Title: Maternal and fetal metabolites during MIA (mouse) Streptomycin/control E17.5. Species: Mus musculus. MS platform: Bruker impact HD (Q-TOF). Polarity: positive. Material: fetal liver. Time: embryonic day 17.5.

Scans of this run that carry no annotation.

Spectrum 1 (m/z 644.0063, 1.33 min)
strong (>30%): 644.0113
medium (5-30%): 542.9221 388.9086 535.5789 339.3821 169.0229 580.0333 440.2105 265.1803 628.1697 308.0787 434.9817 527.0099 553.8022

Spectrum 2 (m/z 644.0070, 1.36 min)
strong (>30%): 644.0057
medium (5-30%): 421.0000 606.4015 130.9303 224.1370 450.9063 453.9460 510.2442 459.9335 469.9882 487.3604 555.4595 532.9624 292.1128

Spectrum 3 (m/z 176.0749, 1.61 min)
strong (>30%): 176.0756
medium (5-30%): 149.0158 160.0518 131.0031 146.9955 115.0338 150.0166 87.0285 125.0202 167.0259 84.9638 159.9635 170.0095 114.9718

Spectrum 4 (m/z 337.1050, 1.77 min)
strong (>30%): 337.1066
medium (5-30%): 97.0592 151.9761 197.0156 291.0684 149.0152 191.0273 132.0017 176.9979 164.9833 310.9776 130.9914 238.0333 258.9291

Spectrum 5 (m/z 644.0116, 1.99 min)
strong (>30%): 644.0082
medium (5-30%): 115.0344 323.9734 548.9484 477.0446 540.8932 248.9513 472.2506 136.0633 422.3207 463.0542 505.8696 317.1373 388.9176

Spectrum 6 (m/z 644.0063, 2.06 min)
strong (>30%): 644.0105
medium (5-30%): 343.6853 361.3823 363.9282 463.9987 365.1135 455.4702 406.4504 546.9507 404.3634 435.9865 391.4104 467.8406 553.9246

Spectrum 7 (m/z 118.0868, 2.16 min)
strong (>30%): 118.0884
medium (5-30%): 106.5233 115.5028

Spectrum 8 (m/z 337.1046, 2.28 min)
strong (>30%): 337.1062
medium (5-30%): 309.0310 221.1817 226.9874 244.9353 203.1876 144.9558 249.0004 189.0728 263.0041 132.0152 282.9779 278.9910 335.1530

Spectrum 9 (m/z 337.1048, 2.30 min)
strong (>30%): 337.1003
medium (5-30%): 237.0988 224.9939 255.9976 239.0137 263.9413 237.9658 314.9473 237.0309 244.9496 261.0522 263.0186 249.0525 295.0005

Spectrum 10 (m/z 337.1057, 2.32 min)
strong (>30%): 337.1060
medium (5-30%): 169.0183 244.9736 294.0704 310.0240 149.0145 203.8980 212.9445 261.0191 277.0238 262.2490
weak (<5%): 223.0464 251.0357 263.1733

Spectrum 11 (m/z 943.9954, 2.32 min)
strong (>30%): 943.9935
medium (5-30%): 590.7994 721.2363 480.8100 653.9287 663.5192 700.4170 745.0239
weak (<5%): 460.3953 761.9850 627.2864 687.0981 650.4296 808.7621

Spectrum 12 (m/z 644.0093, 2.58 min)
strong (>30%): 644.0084
medium (5-30%): 242.9453 414.9147 471.0387 565.3303 440.9148 499.8968 260.9082 358.7978 551.2056 340.9535 622.0330 360.8703 364.9789

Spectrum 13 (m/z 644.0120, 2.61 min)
strong (>30%): 644.0024
medium (5-30%): 578.8567 523.5187 372.2495 136.0603 354.9220 502.4630 569.9814 395.3762 638.9229 458.7946 511.0284
weak (<5%): 458.8206 612.3698

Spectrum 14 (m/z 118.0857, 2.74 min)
strong (>30%): 118.0865
medium (5-30%): 115.5045

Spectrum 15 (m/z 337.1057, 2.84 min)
strong (>30%): 337.1050
medium (5-30%): 247.0162 251.0434 136.0602 177.0052 219.0052 318.6888 269.0054 131.0021 253.9447 335.1107 123.0524 135.0080 242.9621

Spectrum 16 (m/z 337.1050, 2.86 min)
strong (>30%): 331.9253 151.0081 240.0468 136.0643 297.0893 290.0378 198.0517 272.0558 159.1194 234.0622 316.0734

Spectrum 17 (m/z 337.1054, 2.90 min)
strong (>30%): 337.1061
medium (5-30%): 171.1121 240.1104 129.0734 291.0754 195.0214 238.9978 269.1847 320.0800 133.0636 151.0101 154.0498 124.0210 205.0593

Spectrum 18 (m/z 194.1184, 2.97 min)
strong (>30%): 194.1222
medium (5-30%): 135.0466 169.9782 176.9882 131.0511 148.9831 84.9585 147.0013 190.0547
weak (<5%): 162.9678 164.9836

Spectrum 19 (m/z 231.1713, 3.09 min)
strong (>30%): 231.1728
medium (5-30%): 86.0960 206.9672 166.0510 210.0712 157.0812 181.9227 88.0200 140.0512 145.0311 185.1621 170.0772 125.0292 128.0623

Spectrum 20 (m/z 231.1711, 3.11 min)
strong (>30%): 231.1733 132.0978 157.0724
medium (5-30%): 85.0274 137.1005 224.1330 86.0947 186.1050 171.1039 173.0781 129.0501 213.1547 175.0420 84.0745

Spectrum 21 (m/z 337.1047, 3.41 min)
strong (>30%): 337.1045
medium (5-30%): 265.0295 265.9994 158.9816 271.0815 202.1360 247.0440 310.7778 218.1404 272.1786 181.1015 193.9332 314.0538 176.8900

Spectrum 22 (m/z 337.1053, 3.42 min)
strong (>30%): 337.1042
medium (5-30%): 313.1791 180.0555 318.1331 122.0270 335.1152 167.0154 227.7637 223.1038 319.2722 128.0865 221.0353 120.0875 231.1196

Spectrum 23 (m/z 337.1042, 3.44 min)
strong (>30%): 337.1058
medium (5-30%): 244.1342 335.2530 217.9696 288.0746 335.0171 334.8664 102.0604 299.1107 328.1896 229.0096 202.1222 246.8599 250.1232

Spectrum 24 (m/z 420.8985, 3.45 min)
strong (>30%): 420.8948 129.1009 190.0857 414.8941 213.1614 369.2282 308.0885 84.0737 328.9807 90.0038 248.0014 415.4421 416.9016 151.0860

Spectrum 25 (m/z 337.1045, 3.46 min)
strong (>30%): 337.1052
medium (5-30%): 84.0434 99.0917 248.0058 335.1523 229.9828 251.2444 289.0673 299.7046 176.0723 255.1102 300.0944 169.0970 202.9636

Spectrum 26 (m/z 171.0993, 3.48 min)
strong (>30%): 171.0990
medium (5-30%): 147.9958 159.0251 84.9613 108.9803 122.0035 130.0081 132.0036 143.9903

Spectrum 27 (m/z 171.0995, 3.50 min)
strong (>30%): 171.1009
medium (5-30%): 150.0138 131.9978 167.0220 146.9947
weak (<5%): 143.9829 106.0255 136.9939 105.0341 84.9599 109.9578

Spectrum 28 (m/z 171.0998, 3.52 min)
strong (>30%): 171.1011
medium (5-30%): 162.0039 147.9609 148.9712 130.0063 166.0000
weak (<5%): 165.9779 88.9532 112.0295 150.0109

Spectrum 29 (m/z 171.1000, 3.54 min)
strong (>30%): 171.1001
medium (5-30%): 115.0425 87.0785 101.0384 147.9498 167.9959 84.9614 102.9934 151.0246
weak (<5%): 144.0061 150.0076

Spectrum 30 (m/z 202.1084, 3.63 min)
strong (>30%): 202.1053
medium (5-30%): 121.0314 144.0659 161.0317 105.0708 156.1030 187.1032 159.0696 158.0849 183.0336 184.0991 96.0789 148.0895
weak (<5%): 184.9442

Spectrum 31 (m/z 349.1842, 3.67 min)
strong (>30%): 349.1841
medium (5-30%): 257.0067 204.9934 88.8954 136.0612 303.0881 136.0810 157.1047 293.6989 191.0121 191.0369 175.0312 330.1340 339.1109

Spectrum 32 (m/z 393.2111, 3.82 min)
strong (>30%): 393.2093
medium (5-30%): 391.1737 380.8040 297.1469 282.0544 306.1243 341.1094 369.9803 181.1016 268.1312 331.1740 343.2760 180.0653 288.1069

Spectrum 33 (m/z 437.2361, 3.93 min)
strong (>30%): 437.2372
medium (5-30%): 344.0938 120.0832 325.9663 180.0797 427.9709 339.1127 434.6626 181.0729 434.9122 226.1397 293.0965 400.1648 435.1549

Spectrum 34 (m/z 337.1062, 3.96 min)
strong (>30%): 337.1070
medium (5-30%): 256.1614 220.1282 159.1095 120.0823 187.1069 247.9897 176.0452 282.8864 262.9536 293.0424 153.0977 191.0194 299.1042

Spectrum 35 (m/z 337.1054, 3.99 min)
strong (>30%): 337.1034
medium (5-30%): 125.0172 130.1028 183.1471 106.0477 335.1611 174.0070 215.9906 86.0981 180.1444 251.0243 280.9918 262.9938 294.2111

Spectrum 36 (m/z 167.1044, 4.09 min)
strong (>30%): 167.1059 84.9597
medium (5-30%): 149.0126 162.0076 125.9879 143.9819 109.0245 130.9668 126.9843 126.9717

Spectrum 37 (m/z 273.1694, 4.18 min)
strong (>30%): 273.1654
medium (5-30%): 251.0532 215.0990 240.0479 230.0555 234.1910 236.1201 149.0933 162.0226 201.0251 266.9182 252.9546 213.0437 234.0348

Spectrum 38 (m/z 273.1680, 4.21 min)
strong (>30%): 273.1687
medium (5-30%): 228.0421 221.0886 169.9847 156.0477 262.0787 129.1020 149.0129 255.0717 213.1140 100.1112 256.1184 219.0580 201.0096

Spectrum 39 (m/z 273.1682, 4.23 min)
strong (>30%): 273.1681
medium (5-30%): 200.0338 173.0874 197.9880 256.9279 271.2280 229.0000 218.9534 255.1538 234.9531 131.0012 191.9299 184.0547 246.9809

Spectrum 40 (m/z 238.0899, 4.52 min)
strong (>30%): 238.0910
medium (5-30%): 134.0950 192.0799 145.0863
weak (<5%): 88.0361 223.0720 135.1005 178.0052 177.0123 221.1944 157.0343 191.0136 220.9690 151.0650

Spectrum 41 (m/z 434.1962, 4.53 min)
strong (>30%): 434.1977 159.0836
medium (5-30%): 287.1425 305.1604 162.0219 359.1616 161.0805 333.9269 179.0503 317.0602 322.9835 235.1113 345.0495 346.2933

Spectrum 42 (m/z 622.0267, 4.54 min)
strong (>30%): 622.0300
medium (5-30%): 540.0021 393.9713
weak (<5%): 477.9907 455.9846 558.0165 247.9399 559.0209 475.9631 415.9719 243.9378 331.9505 411.9857 585.2729

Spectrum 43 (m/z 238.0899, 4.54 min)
strong (>30%): 238.0913
medium (5-30%): 191.0016 201.0095 135.1118 87.0441 97.1027 134.0829 193.1592 195.1266 219.0507 157.0095 195.0244 217.9841 221.0190

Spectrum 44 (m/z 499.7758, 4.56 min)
strong (>30%): 86.0962 417.2475 302.1672 159.0943 129.1020
medium (5-30%): 166.0627 170.0625 418.2432 186.1248 130.0670 160.0960 84.0824 350.2197 223.1565

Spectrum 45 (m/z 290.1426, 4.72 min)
strong (>30%): 290.1413
medium (5-30%): 231.1268 115.0391 219.0808 230.0383 152.0762 97.0084 212.1115 265.0233 141.0533 180.1311 187.1577 191.9953 246.9802

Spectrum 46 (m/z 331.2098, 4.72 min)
strong (>30%): 331.2096
medium (5-30%): 329.1930 149.0647 264.9563 193.0116 159.0104
weak (<5%): 184.0920 121.0847 247.0653 287.9659 319.0786 220.9902 273.9730 294.3607

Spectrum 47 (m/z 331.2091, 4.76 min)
strong (>30%): 331.2125
medium (5-30%): 149.0581 329.1914 127.1121 283.0864 258.0846 205.0381 145.0529 185.0092
weak (<5%): 267.0164 256.9745 85.0274 283.0085 329.1265

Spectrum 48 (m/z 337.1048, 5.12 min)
strong (>30%): 337.1037
medium (5-30%): 263.0089 242.0429 184.9945 335.1949 232.0085 326.8467 118.0228 151.0083 335.1493 259.0653 331.2112 328.1245 195.0094

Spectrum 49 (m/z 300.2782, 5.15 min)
strong (>30%): 300.2795 175.0414
medium (5-30%): 181.9794 140.1442 151.1102 260.9595 256.1019 231.1135 229.0371 264.0126 116.0737 257.0357 296.1327 199.9917

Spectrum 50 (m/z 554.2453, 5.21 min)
strong (>30%): 554.2467
medium (5-30%): 304.1237 536.2298 534.2248 509.2039 518.2246 364.0154 534.1658 516.2350 451.4987 543.4700 550.8431 123.0940 504.2295

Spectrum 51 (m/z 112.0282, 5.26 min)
strong (>30%): 112.0283
medium (5-30%): 90.0144 98.9670 99.0213 93.0178
weak (<5%): 97.0084

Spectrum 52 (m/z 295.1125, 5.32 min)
strong (>30%): 295.1111 134.0971 192.1002
medium (5-30%): 168.9266 145.0877 244.1535 209.9260 212.1066 264.0090 91.0562 185.0208 198.0177 192.9781 112.0277

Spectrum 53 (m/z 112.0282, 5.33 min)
strong (>30%): 112.0274 99.0205
medium (5-30%): 106.0061 93.0198 84.0056
weak (<5%): 83.0608

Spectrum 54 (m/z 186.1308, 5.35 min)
strong (>30%): 186.1324 163.1174
medium (5-30%): 181.1233 154.0333 149.0116 163.0979 145.1037 117.8390 141.0386 166.9650 78.0043 141.9862 140.9269 117.0694

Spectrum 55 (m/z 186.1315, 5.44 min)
strong (>30%): 163.1144 181.1270
medium (5-30%): 164.0604 186.1300 126.0313 127.0907 145.1071 161.9648 151.1117 162.0076 164.1172 125.9914 183.9786 165.0643

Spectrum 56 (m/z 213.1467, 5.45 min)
strong (>30%): 213.1483
medium (5-30%): 144.0015 166.0411 174.9874 130.0807 195.1257 133.0915 177.0095 119.0047
weak (<5%): 126.9875

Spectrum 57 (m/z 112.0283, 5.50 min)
strong (>30%): 112.0285 93.0198
medium (5-30%): 99.0190 75.0071 97.0266
weak (<5%): 93.0918

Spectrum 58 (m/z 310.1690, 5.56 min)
strong (>30%): 138.0225 310.1684 198.0416
medium (5-30%): 120.0097 293.0496 264.0992 89.0627 201.0106 226.9910 261.0507 197.0946 199.0447 251.0631 113.1313

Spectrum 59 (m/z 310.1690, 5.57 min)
strong (>30%): 310.1694 138.0219 198.0426
medium (5-30%): 149.0098 221.0391 239.0400 308.2566 290.9756 127.1124 229.0459 230.9957 135.1059 214.0524 249.0665

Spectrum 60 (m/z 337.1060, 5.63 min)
strong (>30%): 337.1064
medium (5-30%): 208.0652 291.7253 162.1344 193.0079 242.0946 266.9955 326.9001
weak (<5%): 131.0026 167.0034 227.0678 279.2380 285.9118 86.9741

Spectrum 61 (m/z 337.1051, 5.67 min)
strong (>30%): 337.1064
medium (5-30%): 146.9972 216.7602 89.0613 149.0140 145.0377 197.9814 335.1911 197.1470 316.9220
weak (<5%): 298.1156 199.0703 270.1967

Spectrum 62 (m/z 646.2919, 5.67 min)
strong (>30%): 554.2441
medium (5-30%): 555.2508 572.2598 646.3005 536.2351 556.2631 554.7532
weak (<5%): 557.2480 636.5234

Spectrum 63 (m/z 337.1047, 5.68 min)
strong (>30%): 337.1048
medium (5-30%): 335.2181
weak (<5%): 304.0221 240.0042 335.0840 165.2057 305.0360 335.1801 284.0251 145.0461 165.0259 140.0717 335.1407 116.9792

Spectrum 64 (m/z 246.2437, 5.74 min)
strong (>30%): 246.2457
medium (5-30%): 205.1347 189.0607 184.9865 149.0125 236.1285 185.0087 204.9846 239.0308 201.0046 88.0767 191.0732 232.0167
weak (<5%): 129.9875

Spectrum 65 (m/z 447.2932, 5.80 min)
strong (>30%): 447.2924
medium (5-30%): 295.2003 405.0793
weak (<5%): 398.9241 215.0155 260.2169 338.9851 391.0477 223.0479 303.9342 366.8841 207.1407 318.0133 383.0799

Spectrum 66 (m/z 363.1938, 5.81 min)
strong (>30%): 363.1984
medium (5-30%): 234.0422 346.1694 216.0301 104.9998 148.0466 272.0645 113.1342 251.0663 144.0069 163.0270 309.2372 324.9655 354.8706

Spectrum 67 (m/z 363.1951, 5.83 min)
strong (>30%): 363.1991
medium (5-30%): 234.0454 113.1344 130.0340 217.1322 216.0309 148.0422 346.1676 313.1171 117.0579 249.0060 99.0811 151.0991 162.0222

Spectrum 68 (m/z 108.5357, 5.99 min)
strong (>30%): 98.0142 87.0045 88.0175 96.0083
medium (5-30%): 87.0608

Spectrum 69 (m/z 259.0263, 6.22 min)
strong (>30%): 223.0464 184.9894 131.0010 203.0043
medium (5-30%): 154.0740 167.0278 185.9943 149.0146 204.9893 225.1864 257.1770 237.0308 201.0749 160.9080

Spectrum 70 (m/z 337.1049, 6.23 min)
strong (>30%): 337.1064
medium (5-30%): 235.9999 177.0272 335.2134 233.0349 265.0779 300.0814
weak (<5%): 281.0234 233.9489 259.0292 140.0706 294.9485 292.0175 244.9067

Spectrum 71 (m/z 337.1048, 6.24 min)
strong (>30%): 337.1081
medium (5-30%): 269.8185 331.2315 104.8584 335.2201 177.0244 251.0237 82.9433 151.0099 270.9686 235.0060 291.0649 263.0106 150.9881

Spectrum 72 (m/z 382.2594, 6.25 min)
strong (>30%): 382.2635 232.1200
medium (5-30%): 85.0298 321.1419 355.1395 95.0819 260.9861 80.9457 145.0104 159.0924 225.0247 263.0053 233.1160 321.1960

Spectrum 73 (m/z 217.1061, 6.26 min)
strong (>30%): 217.1056 195.0173
medium (5-30%): 193.0004 177.0069 183.0166 211.0097 156.1424 210.8918 193.0221 171.0315 111.0916 184.0208 174.9926 151.0068

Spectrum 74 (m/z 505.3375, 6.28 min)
strong (>30%): 505.3354 502.4641
medium (5-30%): 170.9722 362.9384 450.9558 305.0665 451.0893 293.0612 406.2971 415.0742 434.8862 448.2404 453.4599 296.1380

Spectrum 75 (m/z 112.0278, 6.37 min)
strong (>30%): 112.0292 93.0203
medium (5-30%): 106.9632

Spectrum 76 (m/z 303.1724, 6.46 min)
strong (>30%): 303.1731
medium (5-30%): 286.1499 200.1417 113.0543 269.1593 231.0826 149.0130 200.1646 116.0162 228.0100 245.0000 130.0216 151.9820 267.0414

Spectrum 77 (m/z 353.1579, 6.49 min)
strong (>30%): 353.1583
medium (5-30%): 351.2401 223.0811 219.0155 297.0074 175.1849 233.2041 295.1490 333.2038 289.9915 269.9911 282.9613 313.9247 277.1762

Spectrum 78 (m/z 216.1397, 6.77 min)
strong (>30%): 216.1425
medium (5-30%): 167.0202 103.0592 123.0774 193.0220 181.0825 158.9293 163.1500 177.0057 187.1126 182.9915 194.8773 131.9318 131.0009

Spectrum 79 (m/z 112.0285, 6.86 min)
strong (>30%): 112.0290
medium (5-30%): 93.0198 99.0204 98.0055 103.0206 84.0167

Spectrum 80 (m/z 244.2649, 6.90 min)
strong (>30%): 244.2657
medium (5-30%): 154.1414 182.9403 201.9924 95.0136 174.9875 155.0869
weak (<5%): 131.0523 178.1117 189.0571

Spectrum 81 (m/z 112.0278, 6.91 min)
strong (>30%): 112.0263 84.0141 93.0157
medium (5-30%): 97.0099 99.0187 79.0192
weak (<5%): 100.0036

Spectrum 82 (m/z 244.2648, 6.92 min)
strong (>30%): 244.2667
medium (5-30%): 160.0414 178.0540 193.0138 118.9207 165.0659 167.0052 146.9796 155.0538 130.9967 221.0264 171.1040 186.9916 184.8315

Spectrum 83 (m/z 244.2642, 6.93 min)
strong (>30%): 244.2671
medium (5-30%): 127.1189 147.0294 193.0204 233.0032 200.9192 219.9553 85.1023 215.9584 115.0355 169.0883 85.0666 201.9762 164.0219

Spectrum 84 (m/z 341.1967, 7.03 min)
strong (>30%): 163.1134 267.1214 149.0608 285.1384 323.1826 107.0462 268.1276
medium (5-30%): 286.1369 83.0490 119.0710 161.0830 285.1137 324.1877 289.0002

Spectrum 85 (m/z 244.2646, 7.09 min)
strong (>30%): 244.2663
medium (5-30%): 226.2559 189.0929 189.0585 201.9869 169.0601
weak (<5%): 85.0989 223.1078 161.0603 131.0443 167.0190

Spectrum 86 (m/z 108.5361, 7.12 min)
strong (>30%): 96.0084 102.9304 87.0032 105.0168 98.0072
medium (5-30%): 76.9967

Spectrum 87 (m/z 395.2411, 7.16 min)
strong (>30%): 259.1693 260.1759
medium (5-30%): 210.9012 308.0147 348.0505 184.0751 367.9668 137.1331 137.0987 161.1002 297.9358 129.0552 282.8777 339.4082

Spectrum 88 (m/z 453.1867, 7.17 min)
strong (>30%): 453.1890
medium (5-30%): 451.2698 220.1736 219.1782 429.9186 342.9865 184.0711 190.1679 163.0012 137.1053 222.1094 359.9750 385.0886 169.9942

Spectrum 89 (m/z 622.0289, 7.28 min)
strong (>30%): 622.0342
medium (5-30%): 619.4075 558.0169 274.9299 289.9461 438.2032 287.9573 475.9932 229.9256 453.1690 413.9735 437.1847
weak (<5%): 539.9641 351.9601

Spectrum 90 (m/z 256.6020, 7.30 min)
strong (>30%): 135.0800
medium (5-30%): 245.0910 169.0553 144.9622 178.0587 236.0962 107.0818 181.0364 225.0290 156.0449 235.0808 254.1012 116.9652 147.0002

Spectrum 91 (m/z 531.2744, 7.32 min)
strong (>30%): 119.0853
medium (5-30%): 531.2737 263.1286 133.0651 120.0883 397.2015
weak (<5%): 411.1852
